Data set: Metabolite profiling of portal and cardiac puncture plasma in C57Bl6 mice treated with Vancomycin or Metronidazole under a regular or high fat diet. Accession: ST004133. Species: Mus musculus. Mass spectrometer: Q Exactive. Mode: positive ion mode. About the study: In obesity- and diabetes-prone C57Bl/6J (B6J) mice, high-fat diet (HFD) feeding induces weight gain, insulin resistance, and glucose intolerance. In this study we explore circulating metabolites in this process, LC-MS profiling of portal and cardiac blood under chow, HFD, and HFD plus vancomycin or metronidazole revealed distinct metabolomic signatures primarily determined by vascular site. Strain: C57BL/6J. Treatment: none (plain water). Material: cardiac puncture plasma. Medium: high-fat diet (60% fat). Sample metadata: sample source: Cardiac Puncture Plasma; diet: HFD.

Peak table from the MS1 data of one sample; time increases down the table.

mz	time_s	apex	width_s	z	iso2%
216.158	116	3.1e5	2	-	-
386.140	116	2.8e5	2	-	-
766.647	116	2.8e5	1	-	-
212.163	116	2.7e5	3	-	-
300.287	116	2.7e5	2	-	-
716.560	116	2.5e5	2	-	-
405.127	116	2.5e5	2	-	-
313.116	116	2.3e5	2	-	-
358.109	116	2.2e5	2	-	-
324.287	116	2.1e5	2	-	-
466.407	116	2.1e5	2	-	-
363.152	116	2.0e5	2	-	-
201.148	116	2.0e5	2	-	-
432.102	116	1.9e5	1	-	-
150.090	116	1.8e5	2	-	-
163.132	116	1.9e6	4	1	-
416.201	116	1.7e6	2	1	33
181.025	116	9.8e5	4	-	-
193.158	116	9.4e5	2	-	-
242.210	116	8.7e5	2	1	-
173.116	116	7.3e5	10	-	-
342.064	116	7.1e5	2	-	-
399.175	116	6.1e5	2	1	-
167.069	116	5.9e5	8	-	-
370.059	116	5.4e5	2	-	-
421.157	116	4.1e5	2	-	-
132.101	116	4.0e5	5	-	-
154.085	116	3.3e5	2	-	-
215.163	116	3.2e5	3	-	-
171.614	116	3.2e5	2	-	-
244.225	116	3.2e5	2	-	-
288.215	116	3.2e5	3	-	-
673.280	116	3.2e5	2	-	-
326.303	116	3.0e5	2	-	-
468.387	116	3.0e5	2	-	-
230.173	116	2.6e5	2	-	-
274.199	116	2.5e5	4	-	-
645.286	116	2.3e5	3	-	-
216.071	116	2.3e5	2	-	-
256.189	116	2.2e5	2	-	-
156.101	116	2.0e5	4	-	-
682.554	116	1.9e5	2	-	-
319.126	116	1.8e5	2	-	-
258.058	117	6.6e5	3	-	-
511.346	117	4.4e5	2	-	-
232.042	117	4.3e5	2	-	-
172.169	117	4.1e5	3	-	-
200.163	117	3.4e5	2	-	-
179.142	117	3.1e5	2	-	-
543.372	117	2.5e5	2	-	-
190.143	117	2.5e5	2	-	-
198.148	117	2.4e5	3	-	-
180.158	117	2.0e5	2	-	-
107.070	117	1.8e5	5	-	-
278.158	117	1.8e5	3	-	-
246.058	117	1.2e6	2	-	-
71.085	117	9.8e5	3	-	-
287.194	117	8.7e5	3	-	-
347.219	117	6.3e5	3	-	-
216.195	117	5.1e5	3	-	-
141.000	117	4.8e5	5	-	-
186.148	117	1.9e5	4	-	-
115.075	117	1.9e5	5	-	-
158.026	117	1.4e6	5	1	-
83.060	117	9.6e5	4	-	-
89.059	117	2.3e5	14	-	-
159.101	117	2.2e5	3	-	-
131.533	117	2.1e5	4	-	-
169.121	117	2.1e5	5	-	-
111.020	117	2.1e5	3	-	-
476.223	117	2.0e5	2	-	-
332.329	117	3.0e5	5	-	-
130.158	117	1.7e5	6	-	-
261.131	118	2.5e5	4	-	-
646.144	118	1.8e5	2	-	-
130.049	118	2.6e5	5	-	-
682.121	118	5.9e5	3	1	31
262.178	118	3.3e5	5	-	-
207.158	118	1.9e6	5	1	-
269.184	118	7.8e5	5	1	-
304.297	118	5.7e5	5	-	-
79.021	118	4.7e5	23	-	-
283.173	118	3.8e5	9	-	-
131.117	118	3.7e5	4	-	-
344.225	118	3.3e5	11	-	-
86.096	118	3.2e5	5	-	-
224.184	118	3.0e5	4	-	-
131.106	118	2.8e5	5	-	-
105.090	118	2.7e5	4	-	-
170.117	118	2.0e5	3	-	-
74.096	119	1.4e6	2	-	-
232.068	119	5.0e5	6	-	-
87.080	119	3.6e5	4	-	-
307.173	119	2.9e5	4	-	-
133.085	119	1.9e5	13	-	-
73.064	119	1.7e5	4	-	-
286.210	119	1.2e6	4	1	-
244.062	119	8.9e5	5	1	-
461.855	119	2.0e5	3	-	-
140.106	119	3.9e5	11	-	-
206.065	119	3.3e5	4	-	-
145.060	119	3.1e5	4	-	-
182.019	119	2.9e5	4	-	-
274.076	119	1.5e6	9	-	-
300.199	119	5.7e5	25	-	-
189.063	119	2.6e5	5	-	-
113.034	119	1.8e5	4	-	-
250.054	120	2.7e5	7	-	-
240.151	120	1.9e5	11	-	-
463.853	120	1.8e5	3	-	-
217.055	120	5.9e5	11	-	-
391.051	120	3.6e5	8	-	-
338.048	121	1.2e6	10	-	-
711.063	121	1.2e6	10	1	-
340.045	121	1.0e6	10	-	-
336.050	121	6.4e5	10	-	-
174.050	121	5.6e5	12	-	-
342.042	121	4.3e5	9	-	-
177.042	121	3.9e5	8	-	-
393.047	121	3.4e5	7	-	-
442.057	121	3.2e5	8	-	-
707.069	121	1.7e5	4	-	-
713.061	121	1.4e6	7	1	82
446.051	121	8.0e5	10	-	-
444.054	121	7.4e5	8	-	-
717.055	121	7.1e5	7	-	-
499.054	121	7.0e5	8	-	-
709.066	121	6.6e5	7	1	-
448.048	121	5.3e5	10	-	-
256.174	121	5.2e5	22	-	-
285.045	121	5.2e5	9	-	-
497.057	121	5.0e5	9	-	-
501.051	121	4.8e5	9	-	-
283.048	121	3.2e5	7	-	-
287.042	121	2.7e5	9	-	-
450.045	121	2.1e5	9	-	-
503.048	121	2.0e5	8	-	-
495.060	121	1.9e5	7	-	-
395.045	121	1.7e5	8	-	-
719.052	121	2.7e5	8	-	-
179.039	122	3.5e5	8	-	-
276.128	122	2.3e5	9	-	-
102.127	123	6.0e5	10	-	-
369.349	123	1.2e6	17	1	-
85.039	123	2.4e5	16	-	-
232.153	123	1.2e6	7	1	-
690.612	124	1.7e5	15	-	-
184.985	124	1.9e5	9	-	-
130.060	125	5.0e5	19	-	-
460.266	125	4.2e5	13	1	-
171.185	125	2.1e5	15	-	-
240.179	126	1.9e5	10	-	-
74.096	132	1.2e6	11	-	-
624.442	132	3.9e5	5	1	11
250.986	132	2.9e5	18	-	-
206.101	133	2.0e5	22	-	-
269.173	133	2.4e5	10	1	-
146.980	133	2.0e5	2	-	-
225.998	134	8.0e5	6	1	-
289.162	134	3.1e5	8	-	-
272.155	135	2.0e5	6	-	-
271.152	135	1.2e6	6	-	-
333.188	135	3.0e5	6	-	-
313.160	137	1.4e6	3	1	-
372.125	137	9.5e5	7	1	6
371.121	137	4.4e5	4	-	-
336.235	137	1.1e6	4	1	-
144.981	137	3.0e5	2	-	-
253.118	137	3.2e5	5	-	-
394.350	137	1.7e5	4	1	-
203.090	138	2.1e6	6	1	-
220.117	138	1.5e6	9	1	-
248.147	138	9.8e5	7	1	-
380.334	138	3.1e5	2	-	-
226.106	138	2.2e5	5	-	-
322.220	138	2.2e5	3	-	-
336.323	138	2.1e5	3	-	-
163.074	138	1.9e5	4	-	-
173.080	138	1.3e6	3	1	-
234.132	138	8.0e5	4	1	-
137.059	138	7.3e5	3	1	-
299.144	138	2.9e5	3	-	-
151.074	138	2.1e6	3	1	-
277.162	138	1.0e6	2	1	-
155.069	138	9.5e5	3	1	-
315.131	138	8.8e5	3	1	-
159.064	138	7.3e5	3	-	-
141.054	138	3.4e5	3	-	-
149.059	138	3.1e5	6	-	-
172.169	138	2.9e5	2	-	-
113.059	138	2.7e5	3	-	-
373.137	138	2.2e5	2	-	-
205.106	138	2.1e5	5	-	-
121.064	138	2.1e5	6	-	-
278.158	138	1.9e5	4	-	-
150.090	138	1.8e5	3	-	-
123.080	139	2.0e6	5	1	-
241.142	139	1.8e6	3	1	-
256.225	139	1.3e6	2	1	-
225.111	139	6.8e5	3	1	-
489.206	139	3.8e5	2	1	-
258.204	139	3.2e5	2	-	-
391.147	139	2.4e5	3	-	-
152.070	139	2.0e5	8	-	-
127.075	139	2.0e5	3	-	-
211.168	139	2.4e6	2	1	-
243.121	139	2.2e6	3	1	5
193.158	139	2.0e6	2	1	-
173.116	139	1.1e6	2	1	-
141.090	139	1.1e6	5	-	-
175.147	139	1.0e6	2	1	-
416.201	139	8.5e5	2	1	35
155.106	139	8.1e5	3	1	-
95.085	139	4.2e5	3	-	-
250.176	139	4.1e5	2	-	-
261.131	139	3.7e5	3	-	-
137.095	139	3.6e5	3	-	-
377.168	139	3.4e5	3	-	-
386.225	139	2.8e5	2	-	-
240.194	139	2.7e5	2	-	-
328.318	139	2.7e5	2	-	-
181.085	139	2.6e5	5	-	-
254.210	139	2.3e5	2	-	-
185.030	139	2.1e5	9	-	-
263.147	139	2.6e6	3	1	-
273.251	139	1.6e6	2	1	-
285.129	139	1.0e6	3	1	-
197.153	139	8.2e5	2	1	-
179.142	139	5.6e5	2	1	-
217.161	139	5.0e5	5	1	-
166.085	139	4.7e5	2	-	-
87.080	139	3.8e5	3	-	-
559.170	139	3.7e5	2	1	-
161.131	139	3.5e5	2	-	-
81.069	139	2.9e5	3	-	-
540.231	139	2.7e5	2	1	-
279.230	139	2.7e5	2	-	-
345.142	139	2.4e5	2	-	-
466.407	139	2.1e5	2	1	-
190.143	139	2.1e5	2	-	-
645.287	139	2.0e5	2	-	-
229.179	139	1.9e5	2	-	-
326.303	139	1.9e5	2	-	-
116.106	139	1.7e5	3	-	-
272.220	139	1.7e5	2	-	-
153.090	139	1.0e6	2	1	-
246.058	139	9.2e5	2	1	-
131.106	139	4.9e5	3	-	-
452.391	139	4.2e5	3	-	-
105.090	139	3.6e5	3	-	-
346.145	139	3.4e5	2	-	-
300.287	139	2.9e5	2	-	-
109.101	139	2.5e5	2	-	-
73.064	139	2.4e5	3	-	-
215.163	139	2.3e5	2	-	-
421.157	139	2.2e5	2	-	-
218.153	139	1.8e5	2	-	-
191.127	140	2.5e5	3	-	-
358.109	140	2.0e5	2	-	-
195.101	140	1.4e6	5	1	-
200.163	140	7.4e5	3	1	-
224.184	140	6.1e5	3	-	-
438.376	140	4.9e5	3	1	-
189.063	140	3.2e5	3	-	-
279.091	140	3.1e5	2	-	-
149.095	140	2.0e5	4	-	-
289.246	140	2.0e5	2	-	-
252.215	140	1.8e5	2	-	-
224.090	140	1.8e5	5	-	-
377.131	140	1.7e5	3	-	-
177.090	140	9.4e5	5	1	-
276.178	140	8.5e5	4	-	-
232.068	140	8.2e5	4	-	-
308.204	140	8.0e5	4	1	-
230.174	140	6.2e5	3	1	-
212.163	140	5.9e5	3	1	-
424.360	140	5.0e5	4	-	-
253.052	140	8.2e5	3	1	-
370.059	140	5.1e5	3	-	-
145.060	140	2.8e5	4	-	-
182.018	140	2.5e5	3	-	-
363.217	140	2.2e5	7	-	-
139.075	141	6.2e5	3	-	-
244.225	141	4.1e5	3	1	-
249.031	141	3.3e5	3	-	-
276.128	141	2.5e5	3	-	-
342.064	142	1.2e6	4	1	-
171.148	142	6.1e5	129	-	-
186.148	142	4.0e5	11	1	-
210.111	142	1.7e5	4	-	-
149.026	142	5.7e5	7	-	-
191.106	142	4.2e5	3	-	-
460.266	142	1.9e5	4	-	-
159.101	142	1.8e5	7	-	-
216.158	142	5.8e5	5	-	-
242.173	142	3.9e5	3	1	-
422.250	142	2.4e5	6	-	-
203.076	142	1.0e6	7	-	-
242.210	142	9.3e5	4	1	-
74.096	142	8.5e5	41	1	-
286.210	142	4.6e5	22	-	-
198.148	142	4.1e5	4	1	-
302.230	142	2.9e5	6	-	-
396.226	142	2.2e5	5	-	-
169.133	142	1.9e5	3	-	-
361.137	143	1.3e6	10	-	-
132.101	143	1.2e6	5	-	-
217.055	143	1.0e6	10	-	-
128.045	143	5.9e5	7	-	-
399.175	143	3.1e5	5	1	-
476.223	143	1.9e5	6	1	31
501.051	143	1.8e5	55	-	-
171.050	143	3.1e5	7	-	-
212.091	143	3.0e5	8	-	-
362.140	143	2.9e5	11	-	-
174.050	144	1.0e6	8	-	-
209.116	144	5.1e5	6	-	-
377.193	144	2.1e5	6	-	-
160.071	144	1.7e5	7	-	-
172.132	144	1.3e6	7	1	-
307.173	145	4.1e5	8	1	-
324.199	145	2.9e5	8	1	-
202.143	145	2.8e5	11	-	-
288.214	146	4.5e5	5	1	-
219.021	146	1.9e5	4	-	-
184.132	147	3.0e5	8	-	-
137.070	147	1.8e5	6	-	-
332.252	148	6.8e5	17	-	-
269.184	148	5.4e5	22	-	-
223.987	148	3.9e5	35	-	-
156.101	149	1.4e6	19	-	-
128.106	149	3.7e5	23	-	-
133.104	149	2.5e5	17	-	-
682.121	149	1.9e5	6	-	-
216.194	149	1.9e6	6	-	-
144.981	149	1.7e5	1	-	-
274.199	150	4.4e5	7	-	-
170.117	150	7.6e5	11	1	6
372.125	150	3.7e5	14	-	-
223.025	150	5.8e5	21	-	-
188.127	151	3.5e5	11	1	-
217.198	151	2.4e5	7	-	-
258.058	151	2.2e6	7	1	5
461.855	152	1.9e5	12	-	-
463.853	153	1.8e5	12	-	-
151.005	153	7.5e5	20	1	-
114.029	153	3.0e5	14	-	-
251.183	154	4.4e5	14	-	-
295.046	154	2.5e5	18	-	-
86.096	155	5.2e5	21	-	-
144.981	157	4.9e5	1	-	-
299.147	157	4.2e5	16	-	-
146.979	157	2.8e5	1	-	-
177.090	157	5.7e5	9	1	-
171.075	157	4.4e5	17	-	-
336.050	157	2.7e5	56	-	-
165.075	157	2.6e5	15	-	-
247.053	158	6.3e5	9	-	-
135.080	158	4.0e5	15	1	-
319.126	158	1.8e5	22	-	-
250.986	158	2.9e5	56	-	-
179.127	158	2.9e5	13	-	-
193.142	159	7.3e5	14	-	-
135.101	160	3.7e5	53	-	-
177.042	160	1.8e5	55	-	-
784.658	162	3.0e5	13	1	-
200.127	162	2.3e5	15	-	-
342.042	163	1.8e5	56	-	-
370.352	163	2.3e5	33	-	-
219.075	164	6.1e5	15	-	-
273.096	164	2.4e5	16	-	-
260.076	164	2.0e5	14	-	-
194.080	165	1.4e6	13	-	-
221.091	166	1.9e5	16	1	-
186.111	167	1.9e5	14	-	-
234.086	168	6.5e5	17	-	-
259.187	168	3.3e5	10	-	-
174.050	169	1.8e6	6	-	-
74.060	169	6.7e5	11	1	-
243.096	169	5.7e5	20	-	-
174.111	169	5.1e5	15	1	-
237.168	169	2.1e5	19	-	-
144.981	170	2.7e5	1	-	-
294.139	170	3.9e5	16	-	-
263.104	170	2.0e5	15	-	-
217.055	171	2.4e6	18	1	-
247.106	171	2.2e6	14	1	-
174.050	171	2.0e6	3	-	-
233.090	171	3.9e5	13	1	-
128.053	171	3.4e5	19	-	-
249.081	171	3.0e5	18	-	-
232.117	171	1.8e5	34	-	-
144.981	173	2.6e5	1	-	-
181.052	174	4.2e5	18	-	-
165.111	174	2.6e5	17	-	-
174.050	175	1.8e6	2	-	-
700.566	175	3.1e5	17	1	18
144.981	175	2.5e5	1	-	-
113.036	175	1.8e5	1	-	-
114.037	175	4.6e5	3	-	-
